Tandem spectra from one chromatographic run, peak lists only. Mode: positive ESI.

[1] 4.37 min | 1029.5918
++++ (> 70 %)	534.273
+++ (30–70 %)	504.263
++ (10–30 %)	535.276
+ (≤ 10 %)	314.784, 325.294, 486.250, 505.266

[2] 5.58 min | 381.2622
++++ (> 70 %)	381.261
+++ (30–70 %)	171.063
+ (≤ 10 %)	53.989, 69.997, 271.262

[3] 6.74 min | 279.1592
++++ (> 70 %)	149.023
+++ (30–70 %)	80.948
++ (10–30 %)	57.070
+ (≤ 10 %)	64.978, 150.026, 218.100, 219.057

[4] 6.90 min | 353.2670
++++ (> 70 %)	353.266
++ (10–30 %)	230.140
+ (≤ 10 %)	86.923, 131.089, 288.184

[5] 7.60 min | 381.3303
++++ (> 70 %)	381.330
++ (10–30 %)	129.048, 145.043
+ (≤ 10 %)	80.948, 122.061, 196.153, 363.319, 365.298

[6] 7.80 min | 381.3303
++++ (> 70 %)	381.329
++ (10–30 %)	129.048, 145.043
+ (≤ 10 %)	80.948, 88.907, 174.878, 343.791, 351.849, 363.317

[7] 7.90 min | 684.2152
++++ (> 70 %)	524.122
+++ (30–70 %)	395.966, 572.086, 628.149
++ (10–30 %)	363.994, 451.031, 480.136
+ (≤ 10 %)	63.939, 68.018, 80.919, 122.916, 217.038, 452.040, 522.102, 525.124, 629.148, 677.953

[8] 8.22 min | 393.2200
++++ (> 70 %)	329.177
+++ (30–70 %)	347.188
++ (10–30 %)	307.135, 309.149, 311.168, 327.160
+ (≤ 10 %)	64.889, 80.948, 188.027, 316.055, 330.179, 342.776

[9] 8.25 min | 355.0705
++++ (> 70 %)	91.057
+++ (30–70 %)	285.009, 355.070
++ (10–30 %)	73.047, 79.021, 93.037, 95.016, 117.073, 131.088
+ (≤ 10 %)	77.006, 81.000, 85.101, 268.980, 286.010, 303.021, 308.899, 309.898, 313.292, 331.303

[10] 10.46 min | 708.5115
++++ (> 70 %)	439.205, 495.266
+++ (30–70 %)	383.141, 496.270, 551.326
++ (10–30 %)	327.076, 607.390, 663.453
+ (≤ 10 %)	147.060, 172.035, 406.811, 407.084

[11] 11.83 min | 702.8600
++++ (> 70 %)	226.951
+++ (30–70 %)	90.977, 158.964
+ (≤ 10 %)	61.069, 64.978, 91.926, 362.926, 513.348

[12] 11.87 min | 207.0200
++++ (> 70 %)	115.964
+++ (30–70 %)	133.975
++ (10–30 %)	184.001
+ (≤ 10 %)	116.972, 156.991, 165.113, 165.991

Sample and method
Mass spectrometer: Q Exactive
Study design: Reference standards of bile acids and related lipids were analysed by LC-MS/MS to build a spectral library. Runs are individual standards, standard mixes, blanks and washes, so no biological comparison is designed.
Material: cholic acid conjugated with Ser
Run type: standard
Dataset: ONR Primary Bile acids
Tags: GNPS, Metabolomics, Bile acids
MassIVE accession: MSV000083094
